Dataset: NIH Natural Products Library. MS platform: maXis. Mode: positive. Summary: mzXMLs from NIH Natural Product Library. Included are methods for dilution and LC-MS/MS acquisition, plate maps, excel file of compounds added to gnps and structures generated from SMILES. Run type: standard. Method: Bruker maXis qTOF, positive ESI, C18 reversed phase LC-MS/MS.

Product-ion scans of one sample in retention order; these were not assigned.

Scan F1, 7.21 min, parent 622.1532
537.401 (100)
240.959 (64)
619.411 (47)
577.335 (46)
411.137 (42)
620.444 (41)
579.336 (38)
242.960 (34)
118.921 (32)
168.942 (32)
241.958 (31)
257.955 (30)
107.971 (29)
539.389 (29)

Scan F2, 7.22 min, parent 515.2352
143.016 (100)
115.023 (26)
105.001 (14)
133.033 (14)
145.010 (9)
144.020 (6)
119.019 (6)
339.342 (6)
108.899 (6)
287.189 (6)
118.862 (5)
133.052 (5)
484.019 (5)
215.191 (4)

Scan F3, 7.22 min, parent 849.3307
537.393 (100)
538.400 (38)
539.394 (14)
192.882 (4)
143.022 (4)
728.918 (4)
135.006 (3)
158.966 (3)
334.822 (3)
845.637 (3)
233.080 (3)
326.919 (3)
217.213 (3)
317.395 (3)

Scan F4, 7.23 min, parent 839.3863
837.558 (100)
537.385 (96)
538.409 (57)
325.276 (47)
237.013 (42)
123.945 (39)
235.093 (38)
819.529 (35)
226.123 (33)
414.771 (33)
134.999 (32)
184.892 (32)
254.870 (32)
837.373 (32)

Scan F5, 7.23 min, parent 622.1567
579.334 (100)
242.958 (77)
305.141 (70)
371.158 (68)
303.152 (67)
240.959 (64)
410.981 (62)
185.068 (61)
231.088 (59)
409.145 (59)
183.944 (57)
237.964 (56)
163.014 (54)
577.312 (54)

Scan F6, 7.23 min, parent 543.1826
540.400 (100)
331.117 (41)
372.215 (28)
219.000 (27)
541.392 (26)
331.092 (24)
164.932 (24)
507.289 (23)
241.118 (23)
184.890 (22)
224.101 (22)
465.236 (22)
337.888 (21)
147.002 (21)

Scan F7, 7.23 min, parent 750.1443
710.382 (100)
709.381 (91)
711.376 (58)
537.383 (30)
748.489 (24)
712.389 (24)
538.377 (23)
535.439 (20)
210.978 (19)
333.069 (19)
693.347 (19)
255.083 (16)
693.812 (16)
710.514 (16)

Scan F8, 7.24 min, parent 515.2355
143.016 (100)
115.023 (30)
133.032 (24)
105.001 (18)
144.014 (17)
161.028 (14)
163.023 (8)
275.122 (7)
215.868 (7)
145.010 (7)
146.016 (6)
330.212 (6)
391.196 (6)
99.879 (6)

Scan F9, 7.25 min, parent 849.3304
537.392 (100)
538.396 (28)
539.396 (13)
335.215 (9)
540.392 (8)
511.357 (5)
369.211 (4)
242.923 (4)
417.303 (4)
168.027 (4)
485.197 (4)
128.949 (4)
197.970 (4)
525.003 (4)

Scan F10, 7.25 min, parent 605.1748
537.393 (100)
538.393 (62)
603.401 (31)
311.125 (28)
602.377 (28)
279.340 (26)
279.204 (24)
178.938 (21)
151.152 (21)
216.919 (21)
517.261 (20)
168.985 (20)
184.886 (19)
375.308 (19)

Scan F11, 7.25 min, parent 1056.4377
537.393 (100)
538.397 (91)
539.396 (34)
540.395 (10)

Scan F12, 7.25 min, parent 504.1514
444.307 (100)
501.366 (98)
218.117 (81)
252.868 (59)
193.139 (53)
502.367 (49)
219.017 (43)
110.059 (41)
109.099 (40)
250.085 (37)
106.062 (36)
335.958 (35)
121.068 (34)
337.178 (34)

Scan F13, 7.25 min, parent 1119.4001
537.394 (100)
538.401 (79)
539.379 (29)
537.721 (15)
644.896 (14)
345.921 (14)
603.584 (12)
515.425 (11)
536.858 (11)
540.394 (11)
603.355 (11)
768.715 (11)
446.265 (11)
786.581 (11)

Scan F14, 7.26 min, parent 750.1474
709.375 (100)
710.380 (87)
711.361 (77)
713.361 (62)
433.099 (54)
693.336 (51)
712.384 (50)
537.389 (45)
589.710 (43)
537.448 (40)
523.199 (39)
441.289 (37)
578.996 (37)
526.363 (34)

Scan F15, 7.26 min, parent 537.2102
369.206 (100)
487.862 (40)
427.480 (32)
419.127 (30)
268.839 (29)
284.265 (29)
367.968 (29)
425.655 (29)
439.981 (29)
277.865 (29)
427.295 (29)
509.820 (29)
115.020 (28)
388.787 (28)

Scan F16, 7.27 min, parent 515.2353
143.016 (100)
115.021 (32)
105.000 (13)
133.032 (12)
161.024 (8)
142.823 (6)
170.203 (6)
106.005 (5)
242.898 (5)
263.989 (5)
301.211 (5)
247.029 (5)
329.211 (4)
119.014 (4)

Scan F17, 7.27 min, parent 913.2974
399.209 (100)
400.214 (33)
537.387 (17)
401.210 (17)
538.393 (14)
397.706 (12)
399.009 (12)
282.178 (12)
283.105 (12)
402.895 (10)
243.075 (10)
539.411 (10)
231.100 (10)
332.154 (9)

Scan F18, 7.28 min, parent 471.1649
183.178 (100)
172.118 (95)
186.952 (86)
285.121 (82)
116.053 (77)
420.109 (75)
279.111 (73)
337.127 (73)
468.508 (52)

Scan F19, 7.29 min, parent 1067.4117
553.365 (100)
554.380 (68)
555.375 (48)
553.253 (31)
537.399 (19)
551.404 (18)
554.246 (18)
557.378 (15)
268.973 (13)
552.689 (13)
473.177 (13)
261.895 (12)
257.063 (12)
551.987 (12)

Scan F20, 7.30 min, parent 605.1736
537.395 (100)
603.440 (42)
603.409 (35)
538.400 (28)
561.383 (21)
527.227 (21)
336.930 (20)
122.064 (17)
128.954 (17)
371.159 (17)
539.403 (16)
603.335 (16)
216.984 (15)
369.153 (15)

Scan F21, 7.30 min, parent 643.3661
641.429 (100)
391.308 (53)
137.010 (51)
153.005 (34)
367.094 (33)
640.217 (33)
392.302 (32)
109.921 (31)
222.937 (31)
205.119 (30)
121.013 (29)
377.273 (28)
640.935 (28)
610.892 (27)

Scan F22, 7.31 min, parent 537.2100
369.211 (100)
397.889 (33)
370.199 (32)
142.060 (30)
195.942 (29)
134.017 (29)
145.015 (29)
346.787 (29)
369.263 (29)
417.071 (29)
203.120 (28)
440.285 (28)
467.406 (28)
532.430 (28)

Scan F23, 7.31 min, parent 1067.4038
553.365 (100)
553.253 (75)
554.368 (75)
554.253 (42)
555.368 (42)
537.389 (35)
551.408 (30)
528.831 (22)
552.405 (20)
226.954 (18)
320.850 (18)
178.005 (18)
419.183 (18)
552.106 (18)

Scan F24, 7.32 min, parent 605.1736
537.393 (100)
603.441 (40)
538.390 (36)
375.196 (18)
544.377 (17)
124.042 (17)
177.106 (16)
417.323 (16)
521.384 (16)
521.434 (15)
232.955 (14)
537.462 (14)
175.028 (13)
336.257 (13)

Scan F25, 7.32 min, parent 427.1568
158.975 (100)
168.982 (98)
234.775 (93)
384.095 (93)
184.906 (83)
140.141 (81)
301.135 (81)
311.286 (62)
385.868 (57)
279.932 (43)
177.936 (24)

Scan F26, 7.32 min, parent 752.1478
710.383 (100)
749.504 (74)
709.384 (66)
537.391 (54)
711.378 (53)
694.365 (47)
750.516 (41)
538.400 (39)
693.223 (35)
633.669 (28)
693.354 (28)
750.466 (28)
158.975 (28)
164.912 (28)

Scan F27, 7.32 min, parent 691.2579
226.958 (100)
537.390 (79)
142.937 (48)
585.392 (48)
200.862 (47)
688.933 (46)
149.135 (45)
231.142 (45)
277.152 (44)
537.426 (42)
141.004 (40)
203.066 (40)
342.163 (39)
688.102 (37)

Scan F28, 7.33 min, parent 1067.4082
553.368 (100)
537.397 (59)
555.380 (35)
554.381 (31)
553.259 (28)
553.452 (26)
216.931 (23)
538.402 (22)
551.407 (19)
552.422 (18)
352.837 (16)
302.252 (16)
313.175 (15)
387.160 (15)

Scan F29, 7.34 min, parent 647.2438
121.015 (100)
562.365 (80)
538.393 (67)
137.023 (62)
161.037 (54)
391.304 (53)
597.926 (49)
224.897 (48)
292.124 (48)
562.304 (47)
400.908 (44)
537.402 (42)
147.129 (41)
154.001 (41)

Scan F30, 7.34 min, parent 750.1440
709.369 (100)
711.380 (82)
710.380 (63)
693.352 (45)
696.356 (38)
505.228 (34)
219.262 (33)
712.383 (33)
713.388 (32)
714.380 (30)
247.022 (29)
694.352 (28)
251.080 (27)
689.754 (27)

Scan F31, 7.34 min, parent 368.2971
328.745 (100)
338.385 (95)
163.051 (90)
268.262 (88)
324.325 (88)
341.195 (83)
183.054 (74)
282.282 (71)
233.156 (60)
297.966 (57)
294.315 (55)
297.362 (36)
297.238 (29)
332.382 (17)

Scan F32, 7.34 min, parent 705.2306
538.344 (100)
623.978 (98)
269.078 (96)
133.091 (87)
537.406 (83)
461.239 (76)
539.383 (76)
673.780 (76)
367.858 (74)
409.171 (74)
311.305 (70)
381.308 (70)
584.362 (69)
142.937 (67)

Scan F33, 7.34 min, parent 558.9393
316.222 (100)
140.068 (84)
282.202 (84)
307.726 (82)
432.259 (82)
117.935 (78)
171.069 (78)
216.931 (69)
557.303 (69)
282.282 (65)
535.116 (63)
216.843 (59)
556.340 (51)
133.081 (49)

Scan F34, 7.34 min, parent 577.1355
240.959 (100)
575.381 (61)
575.422 (57)
222.878 (49)
355.233 (49)
194.959 (47)
232.114 (40)
242.951 (38)
573.406 (38)
186.946 (38)
403.155 (38)
152.941 (37)
172.123 (37)
203.069 (37)

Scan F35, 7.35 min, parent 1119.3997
538.398 (100)
537.395 (96)
584.329 (34)
514.892 (27)
601.050 (27)
268.957 (25)
539.398 (25)
505.770 (24)
520.994 (23)
571.330 (22)
214.983 (22)
372.990 (22)
409.437 (22)
602.348 (22)

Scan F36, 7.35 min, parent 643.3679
137.011 (100)
121.014 (97)
132.096 (76)
640.376 (64)
153.003 (55)
126.088 (54)
311.294 (53)
171.010 (52)
283.246 (51)
606.915 (51)
130.161 (50)
188.919 (49)
136.023 (48)
255.241 (46)

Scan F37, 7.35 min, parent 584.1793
582.334 (100)
404.211 (88)
278.144 (77)
452.506 (77)
158.988 (69)
174.930 (65)
226.955 (63)
333.195 (63)
159.101 (60)
219.050 (60)
581.570 (60)
255.222 (58)
246.847 (57)
367.178 (55)

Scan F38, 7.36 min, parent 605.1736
603.443 (100)
537.394 (87)
538.396 (34)
542.344 (22)
518.375 (18)
184.884 (18)
539.397 (16)
543.357 (15)
273.187 (14)
292.154 (13)
517.438 (13)
167.081 (12)
131.078 (12)
557.975 (12)

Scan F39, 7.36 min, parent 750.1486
709.377 (100)
711.373 (38)
712.374 (34)
710.374 (32)
387.207 (22)
693.342 (19)
631.437 (18)
709.453 (16)
695.373 (12)
694.347 (12)
184.898 (11)
476.165 (11)
523.209 (11)
489.177 (10)

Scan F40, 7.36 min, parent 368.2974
299.067 (100)
326.066 (85)
226.081 (79)
325.312 (79)
199.964 (71)
124.118 (69)
230.994 (67)
121.062 (63)
365.137 (54)
205.784 (50)
334.385 (29)

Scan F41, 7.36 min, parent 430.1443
311.297 (100)
428.334 (89)
176.144 (73)
332.179 (70)
324.340 (65)
428.423 (62)
427.312 (56)
326.142 (48)
205.042 (41)
337.833 (32)
213.073 (29)
427.489 (29)
312.968 (27)
230.868 (8)

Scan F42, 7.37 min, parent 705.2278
226.948 (100)
702.452 (89)
703.502 (79)
260.143 (74)
560.446 (69)
158.969 (66)
606.385 (66)
418.239 (63)
537.430 (63)
207.099 (56)
378.008 (56)
439.235 (56)
190.040 (53)
283.119 (53)

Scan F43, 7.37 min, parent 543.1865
540.354 (100)
329.108 (47)
219.003 (31)
232.955 (31)
232.986 (31)
133.081 (29)
541.355 (28)
541.395 (28)
247.008 (26)
274.914 (26)
236.951 (26)
365.125 (24)
434.231 (24)
209.973 (24)

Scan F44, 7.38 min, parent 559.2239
557.650 (100)
532.022 (78)
546.548 (74)
105.072 (68)
183.137 (68)
293.015 (68)
301.205 (65)
456.702 (65)
535.963 (65)
228.204 (63)
240.951 (63)
314.921 (62)
493.946 (62)
359.220 (58)

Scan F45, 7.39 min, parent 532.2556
143.017 (100)
119.084 (84)
454.977 (44)
161.037 (43)
133.063 (43)
446.286 (40)
144.019 (39)
104.999 (36)
475.330 (35)
530.320 (33)
434.993 (31)
115.021 (30)
495.358 (30)
487.439 (28)

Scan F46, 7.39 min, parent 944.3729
537.392 (100)
430.292 (84)
538.394 (26)
318.163 (22)
435.272 (17)
431.299 (16)
434.346 (10)
321.143 (9)
402.703 (9)
252.890 (9)
427.236 (9)
539.400 (9)
132.985 (8)
860.678 (8)

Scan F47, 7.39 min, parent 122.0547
107.075 (100)
106.066 (97)
120.080 (44)

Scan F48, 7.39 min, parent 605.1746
537.391 (100)
603.444 (77)
602.366 (62)
538.390 (54)
542.343 (51)
256.135 (35)
603.383 (33)
539.398 (29)
179.005 (26)
201.142 (24)
246.159 (24)
148.084 (22)
543.345 (22)
425.256 (21)

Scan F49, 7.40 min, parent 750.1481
709.380 (100)
711.373 (63)
710.388 (43)
712.380 (40)
537.380 (32)
693.342 (25)
707.290 (22)
335.065 (22)
268.849 (21)
489.075 (20)
578.320 (20)
709.550 (20)
503.212 (20)
541.937 (18)

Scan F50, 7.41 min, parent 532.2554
143.017 (100)
529.374 (39)
142.911 (35)
219.064 (31)
482.381 (31)
331.218 (28)
329.221 (28)
144.019 (26)
375.180 (26)
161.037 (26)
289.831 (25)
426.324 (25)
496.817 (24)
532.260 (24)

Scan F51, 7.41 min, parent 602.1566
537.391 (100)
542.338 (33)
211.113 (31)
351.727 (30)
150.126 (27)
546.613 (27)
599.878 (26)
146.934 (24)
146.069 (23)
482.332 (23)
246.150 (23)
543.334 (22)
599.361 (22)
133.060 (22)

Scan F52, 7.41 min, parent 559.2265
302.222 (100)
301.212 (96)
198.208 (76)
214.265 (72)
138.066 (67)
555.856 (63)
474.333 (59)
477.319 (58)
498.339 (58)
555.405 (57)
373.905 (53)
556.353 (53)
557.146 (51)
123.120 (50)

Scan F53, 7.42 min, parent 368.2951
171.038 (100)
174.094 (90)
218.072 (79)
220.942 (77)
272.132 (73)
324.328 (73)
263.049 (71)
189.006 (69)
274.986 (52)
365.422 (31)
188.066 (10)

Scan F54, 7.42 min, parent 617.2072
240.955 (100)
411.129 (76)
242.958 (75)
142.143 (58)
579.324 (58)
178.946 (47)
615.173 (47)
584.366 (45)
294.933 (44)
232.005 (43)
295.110 (41)
531.448 (41)
577.319 (41)
168.936 (40)

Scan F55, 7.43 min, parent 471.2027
144.077 (100)
117.057 (78)
265.086 (78)
172.115 (75)
466.068 (75)
339.088 (73)
111.086 (71)
362.176 (68)
155.018 (66)
423.166 (61)
371.143 (56)
245.068 (54)
388.143 (54)
381.724 (53)

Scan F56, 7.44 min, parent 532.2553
143.017 (100)
184.889 (53)
529.362 (43)
299.200 (38)
530.421 (37)
400.190 (36)
104.997 (33)
377.315 (33)
117.018 (33)
369.202 (30)
123.126 (29)
144.022 (28)
162.074 (28)
529.261 (27)

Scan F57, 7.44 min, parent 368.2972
217.192 (100)
225.982 (96)
282.261 (96)
183.067 (94)
172.026 (80)
187.074 (76)
224.115 (70)
222.985 (67)
184.884 (59)
324.330 (57)
215.222 (48)
239.766 (39)

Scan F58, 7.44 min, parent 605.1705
537.393 (100)
603.426 (37)
538.390 (34)
274.148 (30)
262.172 (26)
543.361 (26)
293.202 (25)
310.315 (25)
334.824 (25)
398.230 (23)
519.953 (23)
137.106 (22)
517.365 (21)
421.244 (21)

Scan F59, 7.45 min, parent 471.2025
412.256 (100)
107.966 (92)
172.116 (83)
219.020 (83)
250.056 (83)
194.152 (77)
290.076 (77)
362.801 (77)
184.933 (75)
384.813 (75)
129.986 (73)
132.969 (69)
144.067 (67)
362.229 (67)

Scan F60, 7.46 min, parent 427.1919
313.161 (100)
325.046 (87)
187.161 (74)
287.887 (74)
351.193 (74)
309.015 (72)
378.925 (72)
311.290 (70)
184.895 (68)
291.855 (62)
311.258 (62)
425.113 (62)
267.194 (58)
425.367 (58)

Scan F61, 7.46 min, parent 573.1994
569.428 (100)
233.925 (98)
571.391 (98)
357.160 (96)
144.070 (94)
409.153 (92)
251.105 (90)
265.835 (82)
311.304 (80)
568.773 (80)
313.319 (78)
244.825 (74)
355.863 (72)
346.784 (68)

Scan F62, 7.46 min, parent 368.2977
220.992 (100)
152.078 (98)
184.984 (98)
184.889 (80)
173.129 (49)
282.041 (10)

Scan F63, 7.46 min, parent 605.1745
537.392 (100)
538.392 (45)
603.389 (36)
603.411 (22)
245.021 (21)
214.079 (20)
369.213 (19)
537.259 (17)
107.970 (16)
238.144 (16)
475.821 (16)
223.148 (15)
415.240 (15)
317.150 (15)

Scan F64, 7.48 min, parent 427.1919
318.133 (100)
340.740 (90)
135.121 (85)
421.363 (80)
311.294 (73)
129.986 (71)
425.331 (63)
315.876 (59)
265.152 (44)
327.016 (39)
287.792 (24)

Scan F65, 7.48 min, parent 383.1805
324.322 (100)
364.168 (87)
325.328 (85)
365.190 (70)
296.073 (60)
326.318 (45)

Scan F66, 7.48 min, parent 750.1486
709.377 (100)
710.376 (90)
712.377 (74)
711.370 (64)
693.344 (30)
694.364 (24)
710.694 (22)
538.418 (20)
268.265 (19)
331.145 (19)
571.273 (19)
401.191 (19)
349.104 (17)
541.118 (17)

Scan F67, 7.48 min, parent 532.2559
529.362 (100)
530.373 (45)
371.148 (22)
497.341 (22)
143.017 (22)
484.189 (21)
95.121 (21)
451.905 (19)
204.141 (16)
184.890 (16)
193.028 (15)
530.105 (15)
488.112 (14)
183.067 (13)

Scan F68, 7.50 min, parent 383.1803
116.045 (100)
317.956 (100)
324.338 (91)
337.153 (86)
250.252 (79)
186.991 (68)
277.276 (64)
131.001 (59)
379.109 (59)
147.118 (55)
340.127 (45)
302.997 (30)

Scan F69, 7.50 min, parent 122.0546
107.072 (100)
108.066 (39)
106.073 (32)
106.060 (25)
106.065 (23)

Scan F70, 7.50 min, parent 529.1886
143.018 (100)
146.115 (45)
467.803 (42)
306.889 (41)
200.863 (36)
413.253 (33)
157.114 (32)
283.260 (28)
524.207 (28)
358.144 (27)
327.225 (26)
372.300 (26)
387.396 (25)
527.617 (24)

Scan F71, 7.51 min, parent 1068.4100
553.370 (100)
537.399 (82)
556.369 (63)
552.424 (58)
555.377 (44)
313.189 (39)
551.410 (38)
554.374 (35)
331.125 (35)
552.092 (35)
216.917 (34)
320.862 (34)
374.889 (34)
263.192 (33)

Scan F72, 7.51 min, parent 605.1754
537.395 (100)
538.394 (36)
115.040 (30)
218.997 (28)
125.029 (27)
205.091 (26)
194.944 (26)
308.198 (25)
540.403 (25)
334.950 (25)
169.955 (23)
278.138 (23)
442.035 (23)
512.345 (23)

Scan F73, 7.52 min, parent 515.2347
143.017 (100)
115.022 (32)
105.001 (25)
513.370 (19)
106.996 (16)
109.869 (16)
133.026 (15)
512.322 (15)
140.977 (12)
184.887 (12)
121.099 (12)
145.013 (12)
303.125 (12)
144.017 (12)

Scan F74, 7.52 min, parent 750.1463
709.378 (100)
711.381 (60)
710.389 (43)
693.356 (35)
712.381 (28)
631.424 (23)
694.349 (23)
695.343 (12)
382.978 (11)
693.435 (10)
271.975 (10)
699.396 (10)
655.325 (9)
373.172 (9)

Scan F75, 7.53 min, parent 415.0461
172.118 (100)
413.303 (60)
116.052 (53)
212.113 (53)
125.131 (47)
199.093 (47)
302.799 (45)
118.050 (42)
284.285 (41)
413.279 (39)
301.136 (35)
135.819 (34)
272.159 (32)
150.085 (30)

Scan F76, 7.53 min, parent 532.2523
143.010 (100)
529.364 (51)
529.406 (48)
149.062 (46)
228.139 (45)
377.208 (43)
200.860 (42)
530.349 (38)
178.795 (36)
496.810 (35)
268.139 (34)
342.263 (34)
145.015 (33)
218.868 (33)

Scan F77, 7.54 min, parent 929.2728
172.117 (100)
415.187 (64)
537.391 (62)
417.188 (45)
538.398 (32)
116.054 (28)
118.044 (28)
416.187 (24)
751.564 (22)
117.064 (20)
155.959 (19)
226.950 (18)
539.387 (18)
625.407 (17)

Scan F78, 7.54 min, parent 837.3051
184.890 (100)
315.106 (85)
242.006 (83)
537.401 (80)
128.956 (75)
241.029 (75)
274.888 (73)
325.234 (72)
216.911 (67)
429.285 (67)
537.620 (67)
540.170 (67)
609.831 (65)
129.112 (63)

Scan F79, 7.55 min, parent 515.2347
143.015 (100)
115.025 (36)
133.032 (26)
104.012 (23)
331.211 (20)
159.124 (20)
513.403 (19)
234.105 (19)
281.043 (17)
142.826 (16)
97.100 (15)
161.022 (15)
512.421 (15)
125.100 (14)

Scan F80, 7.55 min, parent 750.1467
709.377 (100)
710.376 (45)
711.374 (39)
712.373 (15)
693.339 (11)
694.360 (10)
653.313 (9)
654.323 (8)
713.393 (8)
537.382 (8)
488.218 (8)
632.441 (8)
387.206 (7)
653.321 (7)

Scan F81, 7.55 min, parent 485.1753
483.257 (100)
304.203 (81)
185.120 (71)
273.095 (66)
483.318 (66)
339.374 (64)
237.961 (63)
323.258 (58)
214.919 (51)
222.991 (49)
466.142 (41)
481.233 (27)
483.353 (19)
192.802 (8)

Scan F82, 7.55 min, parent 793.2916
498.923 (100)
772.113 (88)
779.247 (88)
524.844 (85)
791.249 (85)
216.928 (81)
694.493 (78)
351.115 (75)
452.235 (75)
129.986 (73)
372.172 (73)
317.906 (71)
362.192 (69)
537.396 (69)

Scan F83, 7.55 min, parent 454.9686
261.119 (100)
172.107 (80)
446.165 (73)
184.885 (68)
295.156 (68)
408.182 (68)
185.884 (67)
387.242 (63)
301.142 (55)
202.182 (48)
273.013 (47)
273.039 (38)
236.043 (35)
356.142 (33)

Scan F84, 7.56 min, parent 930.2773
415.184 (100)
537.392 (62)
538.391 (38)
116.052 (33)
172.115 (25)
764.472 (24)
418.199 (23)
174.110 (22)
375.713 (21)
416.040 (21)
246.051 (21)
270.281 (21)
416.201 (20)
419.694 (19)

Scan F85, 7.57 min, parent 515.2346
143.017 (100)
115.023 (56)
184.884 (40)
353.251 (25)
145.003 (22)
145.077 (20)
106.992 (19)
117.016 (19)
159.965 (19)
172.109 (19)
468.185 (19)
512.343 (19)
217.107 (18)
144.019 (18)

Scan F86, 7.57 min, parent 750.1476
709.378 (100)
711.378 (48)
710.380 (47)
712.378 (13)
694.353 (10)
631.433 (10)
693.344 (8)
696.345 (7)
547.414 (7)
713.377 (7)
251.088 (7)
633.449 (6)
186.886 (6)
654.312 (6)

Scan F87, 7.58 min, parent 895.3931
537.393 (100)
538.396 (36)
539.391 (16)
383.935 (5)
275.954 (5)
542.401 (5)
323.036 (5)
384.232 (5)
491.945 (4)
809.910 (4)
418.857 (4)
310.907 (4)
397.730 (4)
553.367 (4)

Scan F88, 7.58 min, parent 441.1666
135.082 (100)
311.279 (86)
111.040 (84)
368.204 (84)
214.980 (78)
372.172 (64)
250.056 (62)
393.316 (54)
439.246 (50)
228.276 (40)
417.279 (30)
297.190 (20)
254.275 (10)

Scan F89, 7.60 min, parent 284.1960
172.115 (100)
186.196 (79)
129.882 (67)
172.198 (23)

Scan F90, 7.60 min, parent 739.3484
381.294 (100)
737.498 (30)
382.303 (21)
385.234 (16)
243.947 (10)
737.621 (10)
235.062 (9)
129.171 (9)
433.248 (8)
551.304 (8)
181.064 (8)
166.218 (8)
255.066 (7)
384.939 (7)

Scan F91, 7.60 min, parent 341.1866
317.994 (100)
296.141 (88)
300.113 (73)
199.002 (58)
296.295 (33)
